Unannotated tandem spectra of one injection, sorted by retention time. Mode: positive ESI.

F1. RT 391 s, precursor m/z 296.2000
58.043:124
65.911:150
81.068:159
88.934:159
130.064:90
131.000:107
147.044:133
158.051:133
159.066:1000
160.071:120
161.044:127
172.075:944
173.081:260
184.074:625
185.081:195
185.974:92
186.089:440
196.077:124
197.084:185
198.090:120
199.093:204
200.110:84
210.089:124
212.107:165
217.106:94
226.128:118
228.132:122
283.031:116

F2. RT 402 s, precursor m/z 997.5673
146.067:60
239.026:74
295.008:60
349.235:52
351.149:62
351.188:74
362.229:51
379.171:92
400.946:74
459.255:78
481.739:62
499.238:68
499.288:132
510.035:81
515.076:75
515.265:77
518.328:115
519.330:60
520.204:55
520.880:61
521.271:1000
522.272:410
523.290:60
524.258:62
670.184:64
772.973:54
811.271:61
997.582:57

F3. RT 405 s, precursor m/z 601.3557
127.082:125
129.100:130
133.085:121
150.099:118
151.004:121
189.025:130
211.133:227
227.074:128
233.190:142
264.232:99
267.159:189
288.168:102
304.971:168
325.137:154
332.200:135
357.185:177
372.320:102
380.151:163
385.156:132
389.228:109
440.848:104
455.296:213
469.170:123
476.218:102
489.207:102
561.202:99
599.468:132
601.356:1000

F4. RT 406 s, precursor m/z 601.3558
104.051:74
125.060:87
166.034:78
169.047:77
172.132:83
211.128:145
267.164:67
269.160:75
277.156:80
283.115:91
297.032:81
327.334:65
330.839:65
333.168:67
339.332:65
340.912:65
357.185:71
379.175:77
402.038:70
441.007:77
455.293:67
516.254:64
533.271:71
535.150:87
536.185:71
576.687:96
598.193:75
601.360:1000

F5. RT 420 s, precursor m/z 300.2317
97.010:97
117.069:62
118.063:57
126.856:69
130.066:174
144.046:61
159.067:932
160.077:94
168.082:140
172.075:400
172.119:97
173.080:186
184.076:349
184.113:100
185.080:293
185.109:103
186.088:60
198.088:60
198.107:107
199.093:121
200.118:93
212.060:92
214.120:65
226.784:68
267.005:62
271.192:58
298.215:175
300.231:1000

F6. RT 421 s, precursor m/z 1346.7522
431.222:67
434.187:41
525.231:48
535.264:41
551.502:54
552.493:74
584.292:69
673.370:105
675.374:41
690.336:73
690.598:66
691.340:67
695.358:1000
695.947:49
696.367:280
696.534:57
697.069:47
697.356:152
697.414:70
699.375:43
699.770:47
700.311:61
705.307:47
715.485:61
822.697:52
827.242:45
1253.558:44
1345.066:45

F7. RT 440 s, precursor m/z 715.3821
81.067:84
85.030:73
95.079:89
99.078:74
109.100:86
137.129:78
150.131:73
153.149:85
184.071:124
189.078:145
189.159:72
191.028:73
211.094:74
222.087:77
308.292:77
357.117:375
357.192:71
375.127:126
381.258:300
381.314:74
382.266:171
507.300:80
527.318:221
545.258:275
575.508:210
577.518:907
578.523:215
715.390:1000

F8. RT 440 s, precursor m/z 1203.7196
57.890:39
112.046:46
121.104:39
129.059:36
147.070:34
171.130:35
189.145:40
197.153:43
239.088:35
275.108:46
293.125:86
359.276:50
385.288:67
449.757:47
489.522:37
524.461:35
526.375:35
527.321:293
527.917:34
528.327:142
529.327:47
605.028:37
699.212:54
699.391:1000
699.466:53
700.393:359
701.396:197
721.398:39

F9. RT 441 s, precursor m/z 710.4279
85.026:116
104.077:118
111.043:304
111.118:134
113.022:112
113.060:130
117.053:116
128.104:124
129.054:935
135.896:114
153.050:122
153.125:355
154.131:128
169.050:112
171.067:329
171.135:639
189.074:1000
190.076:217
232.098:114
237.097:120
239.089:400
283.988:120
317.123:134
318.131:134
357.136:172
359.275:108
381.263:164
525.224:241

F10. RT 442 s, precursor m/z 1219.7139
189.076:32
190.077:24
359.281:32
530.334:20
577.518:64
578.520:32
710.422:26
715.387:1000
716.390:312
717.393:127
718.538:51

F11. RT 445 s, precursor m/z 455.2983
106.072:56
115.998:54
123.107:87
137.127:73
171.140:75
184.071:91
197.124:92
202.106:91
211.133:119
228.229:51
261.098:35
267.156:336
268.154:46
283.015:57
286.147:77
299.270:89
339.281:70
353.273:69
381.257:66
384.719:60
412.419:34
431.169:69
432.412:58
451.383:61
455.297:1000

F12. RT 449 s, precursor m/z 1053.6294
127.071:47
142.953:48
171.061:54
219.085:43
270.120:43
297.128:53
335.163:49
343.283:48
359.280:52
375.245:44
379.164:190
403.246:57
505.538:47
519.448:45
528.347:74
543.278:78
547.349:90
548.317:42
548.750:53
549.302:1000
550.304:435
551.312:120
552.330:44
554.263:50
561.299:50
582.569:42
701.411:42
1053.620:58

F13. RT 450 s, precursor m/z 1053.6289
111.044:59
252.083:82
263.038:58
358.301:73
375.276:81
381.428:75
430.274:70
440.218:81
455.331:90
527.314:81
527.365:70
528.324:65
536.341:61
544.284:59
547.238:64
549.302:1000
550.301:381
550.360:76
550.378:75
551.310:104
585.287:82
609.393:78
702.386:67
723.396:59
726.593:110
866.027:78
877.478:72
1051.611:79

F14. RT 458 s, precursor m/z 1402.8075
394.398:65
409.204:61
526.229:86
561.484:58
577.534:103
621.550:71
701.399:121
702.407:106
703.409:57
716.528:57
717.380:68
718.372:60
719.543:98
721.058:69
722.890:61
723.389:1000
723.526:56
723.842:57
724.394:325
724.912:54
725.406:86
725.556:205
726.397:84
727.542:69
728.218:57
818.541:54
975.264:61
1397.885:64

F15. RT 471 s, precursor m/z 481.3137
61.912:86
81.068:69
87.027:102
89.064:150
98.984:76
130.998:112
173.054:76
180.154:117
221.123:96
229.176:96
256.263:67
283.132:88
283.177:201
284.173:81
288.033:95
293.168:456
294.178:91
311.287:89
331.215:93
343.228:105
344.179:83
350.134:117
353.199:76
397.376:72
409.272:65
437.196:81
439.343:83
481.312:1000

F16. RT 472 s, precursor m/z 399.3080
75.947:87
93.068:178
95.085:198
97.102:107
101.061:99
105.065:137
125.091:83
131.089:101
145.098:89
149.027:129
161.133:83
163.142:99
167.145:93
168.067:83
181.164:99
184.075:198
185.156:81
194.185:109
239.183:111
280.259:105
284.297:111
287.143:135
294.912:121
309.169:109
322.311:93
357.181:85
381.222:93
399.310:1000

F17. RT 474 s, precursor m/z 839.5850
178.092:119
181.156:88
184.071:141
234.156:92
257.111:88
265.254:97
396.188:80
481.313:1000
481.371:86
482.317:263
483.319:105
539.239:92
551.524:78
558.295:105
561.361:92
577.515:88
578.497:86
579.526:93
614.285:90
633.255:90
682.467:85
725.583:86
744.415:114
778.582:93
782.586:100
784.489:88
835.714:83
837.571:90

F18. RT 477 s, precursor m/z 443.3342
66.042:76
79.050:102
98.066:62
109.061:67
125.000:79
152.150:132
173.020:61
191.180:73
203.093:83
205.107:65
210.136:77
217.018:82
221.883:58
233.114:61
247.006:92
248.050:55
253.177:158
301.289:76
307.016:89
323.022:64
332.831:55
340.358:58
369.193:82
401.305:127
402.337:56
411.435:82
421.042:83
443.334:1000

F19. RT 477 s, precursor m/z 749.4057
92.129:107
107.022:131
135.114:242
151.156:93
167.030:139
184.073:1000
231.088:226
239.060:143
264.277:115
341.297:109
363.301:119
365.110:109
381.263:109
398.133:105
413.445:113
419.327:101
421.181:95
429.231:115
433.281:107
495.833:99
553.260:141
569.326:97
603.548:105
604.608:117
607.553:150
614.399:125
649.607:133
749.405:242

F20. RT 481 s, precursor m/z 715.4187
83.088:63
123.118:37
125.133:54
164.004:42
170.929:42
184.072:70
186.159:38
196.053:41
228.127:37
263.277:51
265.257:92
282.277:74
328.223:38
339.296:56
411.266:40
418.261:37
422.242:37
423.334:38
567.331:38
569.352:37
573.490:42
575.504:127
576.508:124
577.517:1000
577.621:50
578.354:48
578.522:258
579.526:67

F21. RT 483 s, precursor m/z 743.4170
109.101:97
120.966:99
164.007:283
184.072:272
223.877:111
257.104:113
357.119:452
375.121:150
376.131:99
379.168:100
409.294:274
410.291:121
546.259:111
555.347:145
556.362:104
577.526:119
578.511:123
599.503:119
600.499:123
601.517:96
603.528:268
603.617:100
605.543:108
697.479:161
698.483:126
740.524:119
741.526:102
743.419:1000

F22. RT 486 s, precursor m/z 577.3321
94.064:70
104.990:82
111.049:70
209.037:65
209.146:62
215.107:100
233.110:232
234.119:67
244.786:86
295.212:82
310.134:64
313.191:74
329.023:65
378.986:83
379.117:111
379.169:1000
380.172:297
381.182:99
383.250:69
393.205:68
397.186:62
399.209:68
403.294:75
407.200:523
408.206:109
413.287:68
575.388:65
577.328:89

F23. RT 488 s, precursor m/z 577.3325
101.059:70
104.992:65
117.058:128
119.006:64
149.020:152
149.051:94
175.128:104
215.093:85
231.118:65
233.111:136
238.219:65
246.965:76
261.142:69
261.168:85
276.161:70
285.186:100
296.125:75
379.171:1000
380.174:386
381.261:85
392.163:66
407.205:429
408.206:151
490.306:67
574.366:64
575.217:64
575.418:72
577.329:122

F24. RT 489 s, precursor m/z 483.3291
82.067:125
111.038:95
151.048:95
153.125:83
183.012:73
189.127:123
211.129:81
217.027:79
223.067:111
247.137:143
249.154:83
249.219:105
256.263:99
266.999:79
267.157:166
281.054:115
283.062:79
295.185:83
296.198:113
300.062:89
310.211:73
325.212:83
371.259:91
409.292:95
423.243:77
480.361:93
481.255:83
483.328:1000

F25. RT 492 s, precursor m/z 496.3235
95.083:86
99.041:80
134.954:78
135.114:161
142.120:71
163.142:97
181.159:69
189.009:84
212.236:75
215.072:88
251.043:81
252.052:200
259.059:75
260.112:72
275.197:92
276.029:71
321.316:77
348.251:71
363.172:75
364.169:100
364.195:78
370.367:97
373.299:71
441.216:74
442.072:100
451.327:86
468.331:71
496.322:1000

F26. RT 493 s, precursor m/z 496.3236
141.004:44
181.159:52
184.081:63
215.049:63
219.136:40
231.072:39
233.995:46
263.222:39
308.113:85
320.195:50
340.317:39
362.978:52
364.172:37
385.253:39
417.899:43
419.176:42
438.228:41
438.318:39
441.215:74
442.227:46
449.277:40
449.779:47
455.441:50
468.322:89
468.365:39
480.265:40
486.160:38
496.323:1000

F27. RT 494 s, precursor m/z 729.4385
112.052:33
129.056:39
169.073:39
177.111:40
182.161:45
184.074:179
205.104:34
239.166:52
257.098:37
275.098:37
275.125:36
299.126:36
315.106:169
316.106:67
341.308:37
437.249:33
437.324:211
438.325:84
484.378:34
531.280:122
532.283:44
543.483:35
583.379:114
584.384:73
585.380:41
589.524:54
685.428:49
729.439:1000

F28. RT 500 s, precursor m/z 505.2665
98.984:80
112.082:91
123.115:147
124.113:228
135.116:86
136.050:1000
138.049:163
140.116:88
162.070:83
163.147:67
166.932:74
179.970:73
184.068:83
207.173:70
218.130:89
220.134:89
237.217:64
241.139:80
265.173:68
359.130:100
359.190:76
387.379:89
392.257:67
407.064:95
414.242:104
419.253:70
459.276:86
503.368:79

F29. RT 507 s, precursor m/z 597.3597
112.044:82
113.060:108
151.037:197
165.162:89
167.835:92
206.050:76
211.054:125
211.131:234
212.129:83
215.138:101
229.063:321
239.160:82
240.146:101
243.221:86
259.183:85
264.268:91
267.155:88
310.312:83
338.340:92
392.982:77
399.201:383
401.209:86
409.294:340
410.296:171
427.230:248
445.288:85
567.311:83
597.360:1000

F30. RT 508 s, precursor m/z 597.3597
87.038:103
89.058:86
117.067:90
125.071:90
151.033:149
177.110:106
184.073:96
184.138:86
200.186:119
211.133:181
212.136:88
229.064:111
229.097:138
239.162:116
258.227:104
343.198:91
395.207:96
399.201:308
400.195:177
409.295:162
410.295:370
411.298:101
427.226:146
535.232:93
543.708:114
594.406:114
595.352:109
597.360:1000

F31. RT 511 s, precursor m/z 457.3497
86.097:120
130.094:139
144.954:131
161.133:127
169.122:108
178.066:110
189.069:75
199.169:129
256.977:68
295.185:129
296.108:77
300.241:113
338.300:80
382.336:85
399.280:150
401.803:171
415.324:127
438.339:127
452.692:75
455.369:94
457.347:1000

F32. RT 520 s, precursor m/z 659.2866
91.094:161
162.126:122
211.094:110
239.091:134
239.147:130
245.095:170
250.263:108
278.134:158
319.221:141
338.373:125
346.111:113
346.203:110
348.259:110
393.091:245
443.310:134
445.057:117
486.731:120
486.932:117
495.192:125
495.270:130
526.179:110
541.233:151
551.328:144
582.233:134
607.403:130
640.308:134
657.361:134
659.288:1000

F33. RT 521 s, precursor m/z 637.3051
83.051:164
129.055:184
183.112:174
184.073:156
250.259:138
252.263:158
266.152:179
281.168:135
283.105:200
336.923:132
337.020:132
339.284:130
344.024:153
389.251:120
393.085:403
394.090:146
432.272:132
463.311:140
469.118:151
491.297:125
525.188:496
534.336:122
581.241:1000
582.245:628
583.247:223
584.268:146
620.439:143
637.308:608

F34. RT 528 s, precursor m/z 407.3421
130.973:86
142.998:79
144.997:68
148.928:111
153.004:90
154.982:81
156.996:103
163.989:79
180.069:65
182.087:115
184.073:169
185.008:73
186.015:92
187.046:69
198.219:69
202.114:68
250.064:87
264.270:240
265.267:89
265.941:81
266.285:76
283.312:90
292.299:68
299.002:76
307.249:76
321.095:100
405.345:176
407.342:1000

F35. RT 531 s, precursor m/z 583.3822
98.100:119
123.116:125
161.095:107
184.078:101
200.178:129
205.113:139
210.139:103
217.194:107
233.117:103
239.165:315
240.164:109
261.882:129
264.267:346
268.203:113
300.296:186
315.231:111
357.188:107
385.220:325
395.283:107
399.463:107
413.249:117
437.324:261
438.369:107
440.323:113
521.295:182
524.366:127
567.359:103
583.380:1000

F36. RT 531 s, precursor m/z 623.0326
163.142:66
245.937:122
251.103:68
269.936:70
282.905:97
289.948:164
331.953:125
353.953:83
393.974:226
413.979:88
415.974:108
441.287:68
455.981:183
475.997:119
477.015:97
477.991:221
478.970:68
484.339:70
493.459:68
540.007:665
540.076:88
540.119:70
541.008:93
558.016:259
558.122:70
620.356:75
621.404:82
623.031:1000

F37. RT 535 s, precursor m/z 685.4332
88.074:89
129.132:79
140.064:64
184.076:145
217.109:66
226.042:55
251.049:75
309.172:64
311.188:53
335.242:57
339.090:66
364.195:53
371.166:58
406.919:63
407.200:72
407.332:76
425.249:55
497.294:66
500.300:82
541.431:59
547.474:66
606.520:72
609.385:60
647.981:55
651.573:64
653.665:63
668.559:59
685.433:1000

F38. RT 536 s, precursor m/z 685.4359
130.048:71
147.116:73
184.073:122
239.088:61
249.129:67
275.194:76
279.189:65
301.213:69
302.218:81
344.219:77
358.113:65
366.308:63
370.229:83
373.737:65
413.292:89
418.249:69
478.986:63
482.385:75
497.285:73
503.377:76
552.329:105
558.436:65
579.957:71
605.307:67
609.413:69
637.389:63
665.487:80
685.433:1000

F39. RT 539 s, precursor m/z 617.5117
99.995:430
103.003:471
111.046:620
111.080:521
183.114:554
185.083:463
188.010:669
208.965:430
213.112:463
227.128:604
231.084:463
234.074:455
248.987:579
260.042:421
270.103:455
274.924:604
287.126:678
387.249:421
393.987:446
415.971:1000
436.398:471
446.992:545
457.975:504
477.998:562
540.015:735
563.355:430
601.747:504
615.586:628

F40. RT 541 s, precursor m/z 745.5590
81.068:143
98.982:123
109.105:133
120.970:125
124.015:117
149.129:115
155.015:115
163.998:125
184.072:1000
237.155:133
258.199:125
295.219:117
351.188:139
413.304:117
494.320:123
544.335:121
561.489:111
579.511:224
600.485:133
603.532:444
604.535:384
605.543:135
606.565:139
648.522:127
698.466:146
741.545:113
742.522:131
743.542:123

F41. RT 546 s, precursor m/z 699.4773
82.923:99
93.066:112
117.089:140
141.058:135
174.198:112
184.074:1000
186.125:119
188.100:119
218.773:138
233.175:129
244.134:157
244.163:119
273.258:104
284.294:182
285.186:123
291.220:271
299.232:104
311.294:108
323.297:117
331.211:153
389.243:121
443.260:102
480.113:116
649.490:100
678.449:108
685.394:110
697.520:104
699.477:150

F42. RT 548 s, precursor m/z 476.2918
91.048:136
121.062:147
121.099:152
155.007:136
157.098:125
159.123:136
160.123:165
169.094:114
178.132:132
209.854:147
215.046:147
219.205:141
257.155:121
291.080:397
291.131:127
292.094:190
347.143:475
348.139:208
352.306:125
394.733:114
403.204:1000
403.278:136
404.206:176
413.057:125
413.324:112
435.315:125
459.255:230
473.346:132

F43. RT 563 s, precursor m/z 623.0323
97.059:70
165.129:72
185.078:80
220.751:74
251.295:88
288.924:73
290.017:75
309.943:80
311.287:77
331.959:76
334.276:73
352.213:70
352.944:69
393.973:107
415.974:227
441.533:77
457.971:113
475.996:178
476.991:85
477.990:357
519.294:75
540.005:529
541.012:86
558.016:223
602.023:69
607.373:73
620.386:86
623.031:1000

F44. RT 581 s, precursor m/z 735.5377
101.095:136
105.110:110
118.095:98
131.098:98
164.009:265
175.132:165
184.073:1000
189.072:114
204.151:117
225.128:102
233.186:107
251.137:107
259.151:97
291.206:88
349.261:90
399.344:121
403.478:95
460.167:102
511.352:107
528.484:97
578.583:93
591.545:122
700.674:90
731.593:194
732.548:219
732.621:110
733.555:110
735.542:93

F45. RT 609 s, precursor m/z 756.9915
87.041:366
88.044:146
125.000:148
145.085:214
157.121:138
184.073:1000
185.115:294
200.122:259
203.121:199
204.137:136
230.142:148
233.062:129
258.163:157
259.167:150
261.169:294
287.193:142
363.327:138
390.318:146
417.242:167
475.338:136
531.330:136
578.526:138
617.418:131
694.516:142
754.026:136
754.515:208
754.559:127
755.467:133

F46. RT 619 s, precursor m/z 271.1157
91.054:230
123.083:179
128.048:317
130.071:210
132.047:210
134.057:222
146.058:322
147.067:464
162.052:254
172.074:182
173.067:282
174.052:679
174.086:206
175.062:1000
176.077:254
184.071:198
186.102:226
187.067:230
188.071:440
189.076:421
199.060:206
200.073:428
203.085:175
214.089:226
215.122:286
226.066:234
228.105:194
233.135:175

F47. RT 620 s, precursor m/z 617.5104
87.055:401
142.127:357
188.013:363
193.139:344
247.935:350
276.163:420
285.962:446
292.915:401
311.950:338
312.920:338
330.015:344
331.965:401
352.934:331
373.960:376
380.314:369
415.970:382
457.991:388
477.992:357
491.302:344
496.004:395
530.268:325
539.320:357
540.012:803
559.516:357
614.670:338
615.444:350
615.588:338
617.512:1000

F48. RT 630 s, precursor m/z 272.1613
116.054:155
128.048:167
130.062:128
133.049:144
134.062:151
145.053:151
146.058:749
147.065:402
154.065:164
155.198:173
159.067:126
162.060:135
174.055:235
175.062:1000
176.069:249
184.073:176
186.056:541
188.069:240
189.075:128
190.107:130
191.056:132
195.103:151
199.062:253
200.071:639
204.062:132
228.107:219
233.026:128
270.314:130

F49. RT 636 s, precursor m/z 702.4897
104.115:73
115.072:83
163.099:65
184.073:1000
185.072:197
186.121:88
200.120:78
206.147:91
215.166:72
234.177:69
273.183:87
304.107:67
417.257:71
429.091:65
429.276:70
452.802:77
503.350:98
515.662:73
563.502:203
564.504:114
565.519:80
603.387:69
605.552:154
618.500:76
643.534:100
644.511:72
687.582:76
700.527:98

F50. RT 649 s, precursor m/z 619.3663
153.166:116
228.973:105
237.242:105
270.005:118
270.914:116
274.934:166
282.280:200
283.276:119
290.203:109
311.182:111
329.956:112
339.332:112
352.176:107
365.973:125
371.964:109
413.973:214
455.992:150
457.000:112
457.987:205
475.992:417
477.986:362
540.008:1000
540.060:150
558.013:356
617.408:150
617.466:159
617.606:107
619.368:417

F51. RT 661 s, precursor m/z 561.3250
122.851:203
205.078:166
244.106:146
264.268:358
273.259:143
282.279:344
286.278:129
292.259:169
299.312:158
309.313:269
310.309:355
310.348:201
327.338:152
343.195:163
378.216:178
399.245:218
413.268:152
426.850:158
449.071:166
458.301:143
460.538:140
488.473:160
495.094:146
515.317:224
544.873:172
559.378:662
559.515:1000
561.324:934

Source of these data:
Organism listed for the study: Homo sapiens
Mass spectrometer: maXis
Study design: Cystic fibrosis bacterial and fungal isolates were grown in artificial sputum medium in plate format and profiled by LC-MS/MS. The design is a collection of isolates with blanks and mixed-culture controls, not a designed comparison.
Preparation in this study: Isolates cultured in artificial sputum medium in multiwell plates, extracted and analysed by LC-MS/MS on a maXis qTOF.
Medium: artificial sputum medium
Material: culture
Title: CF Strains ASM Media
Tags: Cystic Fibrosis, isolates, pathogen
